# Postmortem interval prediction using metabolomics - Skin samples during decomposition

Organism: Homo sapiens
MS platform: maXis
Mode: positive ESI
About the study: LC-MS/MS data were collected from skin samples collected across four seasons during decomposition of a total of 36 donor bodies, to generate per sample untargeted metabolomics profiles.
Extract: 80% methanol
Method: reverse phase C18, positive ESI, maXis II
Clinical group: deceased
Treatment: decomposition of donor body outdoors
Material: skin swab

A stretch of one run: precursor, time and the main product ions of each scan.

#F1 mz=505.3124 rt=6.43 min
weak, below 10% | 95.086, 115.076, 124.106, 125.103, 133.092, 137.100, 189.115, 190.118, 191.104, 193.120, 212.099, 227.137, 234.232, 250.151, 262.225, 275.150, 275.196, 277.214, 317.195, 319.156, 322.242, 332.224, 333.208, 335.226, 336.227, 343.225, 421.211, 487.359, 503.245
medium, 10-40% | 211.095, 279.236, 297.243, 317.218, 319.215, 503.308
strong, above 40% of base peak | 505.319

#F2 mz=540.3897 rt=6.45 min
medium, 10-40% | 133.084, 147.122, 163.117, 170.118, 173.120, 179.112, 207.103, 221.116, 225.100, 225.133, 227.098, 228.140, 228.168, 229.142, 243.217, 245.135, 258.150, 279.237, 293.219, 319.232, 351.227, 353.296, 450.361, 521.347, 522.344, 523.354, 537.325, 537.372, 538.363
strong, above 40% of base peak | 181.121, 189.116, 209.118, 227.128, 277.220, 295.228, 352.285

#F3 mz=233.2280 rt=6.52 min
medium, 10-40% | 81.074, 129.117, 135.120, 137.131, 142.066, 207.103
strong, above 40% of base peak | 95.086, 121.104

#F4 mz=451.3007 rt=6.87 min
medium, 10-40% | 123.077, 123.119, 167.149, 177.117, 183.027, 183.092, 193.087, 207.069, 226.133, 247.179, 259.204, 263.243, 265.176, 277.215, 279.234, 280.239, 293.211, 295.203, 295.227, 309.191, 309.211, 317.246, 325.201, 334.271, 335.217, 395.261, 398.277, 415.320, 431.260, 431.311, 433.293, 433.337, 449.298, 449.329
strong, above 40% of base peak | 207.097, 352.285

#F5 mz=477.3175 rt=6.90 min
weak, below 10% | 111.084, 133.107, 151.118, 165.134, 173.124, 181.084, 183.091, 187.135, 188.120, 196.062, 207.103, 213.023, 247.082, 251.170, 279.229, 317.202, 335.172, 348.146, 351.185, 365.237, 405.197, 459.355, 475.235
medium, 10-40% | 219.003, 234.143, 247.134, 318.209, 319.217, 333.203, 335.149, 335.224, 365.198, 459.321, 475.296, 475.318
strong, above 40% of base peak | 477.318

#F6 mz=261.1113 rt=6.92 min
weak, below 10% | 95.089, 121.104, 135.108, 135.123, 150.118, 163.123, 163.141, 172.116, 175.118, 188.153, 225.168, 243.218, 245.233, 259.214
strong, above 40% of base peak | 261.114

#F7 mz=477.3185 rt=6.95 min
weak, below 10% | 123.086, 125.098, 167.065, 171.121, 187.017, 197.079, 199.096, 208.113, 214.985, 215.021, 222.118, 251.210, 253.089, 275.197, 299.132, 319.241, 335.149, 351.222, 440.331, 457.360, 458.334, 460.325, 475.248
medium, 10-40% | 183.105, 187.028, 205.081, 247.133, 271.084, 317.206, 327.151, 335.181, 336.227, 475.308, 475.354
strong, above 40% of base peak | 335.221, 477.315

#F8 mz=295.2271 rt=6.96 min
weak, below 10% | 173.126, 182.101, 223.171, 224.126
medium, 10-40% | 83.083, 93.074, 95.092, 99.085, 107.085, 109.098, 113.093, 125.090, 129.103, 133.099, 151.115, 153.120, 163.110, 169.122, 171.107, 171.125, 178.128, 179.146, 183.134, 189.118, 205.180, 251.197, 251.233, 261.215, 275.205, 276.205, 277.179, 278.221, 293.210
strong, above 40% of base peak | 277.221, 279.230, 295.227

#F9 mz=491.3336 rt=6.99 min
weak, below 10% | 93.073, 135.118, 137.098, 147.120, 167.017, 167.035, 169.111, 195.099, 210.092, 213.110, 220.138, 259.151, 277.205, 295.231, 299.198, 317.211, 320.222, 321.243, 330.259, 335.217, 337.239, 349.234, 372.252, 373.235, 397.303, 401.231, 471.336, 488.303
medium, 10-40% | 207.101, 209.080, 211.096, 319.227, 488.365, 489.319, 489.360
strong, above 40% of base peak | 491.335

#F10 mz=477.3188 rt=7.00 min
weak, below 10% | 111.084, 153.085, 175.117, 181.059, 187.114, 193.131, 199.090, 321.250, 321.280, 336.218, 336.231, 337.224, 351.147, 353.274, 475.234
medium, 10-40% | 97.107, 133.087, 167.069, 183.100, 197.081, 206.119, 207.083, 207.109, 219.102, 247.140, 261.134, 283.180, 300.200, 317.208, 319.223, 320.220, 457.330, 474.336, 475.296
strong, above 40% of base peak | 335.221, 477.320

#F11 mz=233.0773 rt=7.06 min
weak, below 10% | 190.093
strong, above 40% of base peak | 233.079

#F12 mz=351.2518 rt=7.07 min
weak, below 10% | 95.087, 117.908, 195.096, 274.189, 275.123, 296.233, 323.224, 325.274, 333.191, 333.234, 333.295, 336.259, 349.134, 349.306
medium, 10-40% | 97.103, 111.074, 143.019, 151.096, 163.099, 170.187, 177.125, 178.131, 179.151, 191.135, 199.025, 205.073, 223.110, 275.150, 276.202, 278.187, 293.209, 349.203, 349.238, 349.271
strong, above 40% of base peak | 275.199, 351.248

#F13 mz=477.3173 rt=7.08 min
weak, below 10% | 97.104, 122.067, 123.051, 125.100, 138.070, 143.109, 165.092, 208.133, 211.130, 214.084, 275.137, 277.207, 307.175, 308.252, 317.207, 336.166, 338.243, 339.224, 417.292, 474.338, 475.245, 475.354
medium, 10-40% | 123.077, 137.058, 167.072, 183.100, 247.138, 250.151, 263.160, 319.226, 336.229, 337.232, 475.306
strong, above 40% of base peak | 249.148, 335.220, 477.313

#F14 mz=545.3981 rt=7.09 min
weak, below 10% | 109.104, 125.087, 133.081, 193.110, 215.190, 227.071, 229.138, 235.205, 245.147, 245.221, 246.141, 248.138, 259.212, 265.111, 277.209, 286.022, 291.214, 293.206, 294.206, 316.255, 336.272, 337.279, 355.279, 491.358, 507.371, 508.340, 511.365, 525.387, 526.360, 527.346, 528.336, 529.422, 543.337
medium, 10-40% | 227.127, 543.375
strong, above 40% of base peak | 545.394

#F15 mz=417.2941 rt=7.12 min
strong, above 40% of base peak | 83.085, 88.041, 125.089, 138.054, 141.055, 147.118, 161.111, 163.073, 164.077, 173.039, 173.123, 192.092, 201.134, 201.154, 213.166, 225.209, 235.204, 246.147, 247.213, 262.062, 264.146, 275.200, 280.207, 282.241, 300.263, 302.200, 304.200, 305.194, 339.293, 342.279, 361.258, 379.248, 397.297, 397.328, 399.309, 401.304

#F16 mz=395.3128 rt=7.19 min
weak, below 10% | 83.034, 121.095, 163.153, 193.200, 205.160, 207.127, 209.163, 211.122, 225.098, 226.118, 243.125, 251.129, 252.212, 253.131, 261.194, 267.129, 277.193, 281.129, 291.196, 293.215, 297.288, 375.272, 376.317, 392.315
medium, 10-40% | 159.119, 239.111, 261.223, 267.158, 277.217, 279.222, 295.221, 361.251, 377.256, 377.304
strong, above 40% of base peak | 393.316, 395.317

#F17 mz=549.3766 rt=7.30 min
weak, below 10% | 102.092, 136.042, 137.135, 139.116, 167.101, 189.117, 207.109, 209.197, 213.121, 230.151, 249.111, 249.187, 267.117, 269.098, 271.113, 277.223, 291.202, 303.125, 337.220, 379.286, 532.373, 545.273
medium, 10-40% | 105.071, 223.127, 233.083, 253.144, 321.271, 337.103, 515.372, 546.355, 547.326, 547.410
strong, above 40% of base peak | 271.153, 546.404, 547.362, 549.379

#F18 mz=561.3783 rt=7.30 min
weak, below 10% | 88.047, 175.115, 247.126, 291.192, 543.416
medium, 10-40% | 117.089, 121.100, 124.056, 133.104, 165.092, 207.105, 221.119, 229.146, 251.122, 252.137, 265.148, 266.185, 268.156, 293.207, 298.150, 321.274, 323.153, 335.225, 337.235, 491.372, 501.358, 502.355, 544.322, 545.377, 558.460, 559.384, 559.489
strong, above 40% of base peak | 207.137, 249.141, 267.161, 561.375

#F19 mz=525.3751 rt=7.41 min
weak, below 10% | 107.088, 121.073, 121.103, 153.127, 183.141, 189.111, 210.152, 245.143, 251.240, 263.230, 273.182, 277.187, 278.247, 293.215, 295.241, 338.272, 339.285, 367.250, 383.244, 489.352, 505.345, 509.336, 522.359, 522.418
medium, 10-40% | 211.134, 227.130, 229.109, 230.140, 279.235, 508.372, 522.320, 523.362, 525.379
strong, above 40% of base peak | 229.143, 337.275, 507.370

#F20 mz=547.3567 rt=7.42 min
weak, below 10% | 93.064, 169.141, 176.082, 193.128, 195.108, 206.160, 208.112, 210.113, 221.146, 222.122, 227.087, 227.166, 233.081, 236.089, 239.091, 239.156, 263.191, 265.137, 271.195, 279.240, 281.153, 291.190, 295.236, 305.237, 319.228, 321.225, 335.308, 337.105, 337.258, 395.265, 434.329, 545.315, 545.354, 545.471
medium, 10-40% | 267.128
strong, above 40% of base peak | 547.357

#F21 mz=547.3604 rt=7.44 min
weak, below 10% | 109.101, 119.087, 139.044, 149.136, 153.096, 189.110, 193.117, 213.126, 216.092, 223.123, 233.082, 233.192, 237.198, 239.061, 239.088, 246.214, 248.055, 261.216, 269.186, 277.202, 279.227, 291.193, 293.165, 315.198, 337.103, 339.167, 345.260, 365.266, 527.301, 544.354, 545.288, 545.393, 545.430
medium, 10-40% | 207.134, 545.341
strong, above 40% of base peak | 547.365

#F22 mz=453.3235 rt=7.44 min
medium, 10-40% | 81.070, 86.100, 95.084, 97.098, 99.080, 140.073, 143.106, 144.065, 153.123, 155.087, 159.099, 162.141, 164.100, 172.105, 188.099, 188.124, 189.092, 194.123, 195.158, 197.121, 201.168, 205.167, 237.188, 261.230, 265.271, 293.214, 296.239, 415.315, 435.340
strong, above 40% of base peak | 107.089, 135.117, 173.117, 279.232, 295.226, 451.290, 451.329

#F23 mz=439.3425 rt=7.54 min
medium, 10-40% | 119.086, 166.124, 173.125, 182.188, 184.171, 189.149, 212.134, 213.156, 223.137, 268.238, 280.237, 293.135, 295.225, 296.214, 298.271, 307.242, 310.278, 311.213, 312.222, 314.264, 321.241, 324.163, 325.252, 338.268, 339.261, 354.248, 421.367, 437.315, 437.370, 437.405
strong, above 40% of base peak | 279.240, 293.209, 306.246, 324.255, 420.340, 421.318

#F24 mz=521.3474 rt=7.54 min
weak, below 10% | 136.123, 139.118, 171.107, 181.124, 189.119, 191.180, 208.100, 209.135, 227.174, 241.109, 249.221, 269.222, 279.232, 285.686, 291.200, 293.207, 295.230, 332.290, 501.261, 505.339, 518.430
medium, 10-40% | 163.152, 213.156, 224.198, 225.109, 229.143, 233.137, 239.110, 242.217, 251.206, 277.222, 283.113, 349.237, 377.264, 519.360
strong, above 40% of base peak | 521.346

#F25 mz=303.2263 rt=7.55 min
weak, below 10% | 85.091, 89.025, 163.119, 171.107, 178.059, 187.110, 225.150, 246.113, 247.158, 267.160, 301.165
medium, 10-40% | 145.089, 301.208
strong, above 40% of base peak | 303.225

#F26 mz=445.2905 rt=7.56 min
weak, below 10% | 87.028, 121.103, 150.102, 166.092, 167.064, 169.116, 179.065, 184.117, 191.111, 194.116, 203.130, 258.970, 259.189, 260.204, 263.237, 275.198, 277.279, 284.127, 302.164, 303.121, 303.208, 303.233, 315.090, 317.210, 319.206, 350.281, 371.155, 390.150, 425.388, 429.360, 442.301, 443.221, 443.272
medium, 10-40% | 302.220, 443.333
strong, above 40% of base peak | 301.216

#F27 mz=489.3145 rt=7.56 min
weak, below 10% | 125.090, 177.094, 207.086, 210.090, 211.095, 213.145, 217.143, 231.124, 245.105, 245.130, 246.214, 249.175, 312.094, 312.180, 314.222, 317.146, 318.215, 321.218, 333.179, 361.230, 471.367, 487.428
medium, 10-40% | 95.084, 191.142, 207.121, 213.096, 279.227, 313.272, 317.204, 321.247, 469.329, 469.359, 471.329, 487.314, 487.379
strong, above 40% of base peak | 209.080

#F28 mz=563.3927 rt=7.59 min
weak, below 10% | 124.052, 205.118, 206.139, 208.103, 208.140, 221.112, 228.164, 234.187, 250.157, 266.104, 269.215, 277.211, 281.130, 283.265, 293.214, 319.230, 337.233, 351.212, 365.272, 547.435, 560.390, 560.427, 561.462
medium, 10-40% | 165.090, 207.104, 249.150, 251.127, 265.143, 266.147, 268.159, 299.133, 561.385
strong, above 40% of base peak | 207.134, 267.157, 298.139, 563.391

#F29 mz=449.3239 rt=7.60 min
medium, 10-40% | 93.072, 95.092, 97.049, 113.095, 121.053, 139.076, 141.136, 154.121, 167.090, 171.109, 189.128, 189.165, 190.100, 199.126, 205.173, 206.164, 258.221, 265.182, 279.231, 304.223, 317.238, 337.179, 392.010, 411.363, 412.310, 413.241, 413.305, 414.201, 432.288, 447.245, 447.372
strong, above 40% of base peak | 169.083, 303.230, 385.317, 447.314, 449.324

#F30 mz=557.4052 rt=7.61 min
weak, below 10% | 99.043, 104.077, 105.066, 115.061, 118.088, 123.082, 151.109, 155.109, 165.087, 167.131, 193.153, 225.156, 225.203, 240.156, 240.174, 242.123, 242.198, 249.153, 261.199, 271.256, 273.130, 276.197, 279.229, 285.218, 400.286, 423.330, 539.413
medium, 10-40% | 127.113, 209.154, 228.171, 265.255, 275.145, 276.151, 293.210, 339.276
strong, above 40% of base peak | 227.164
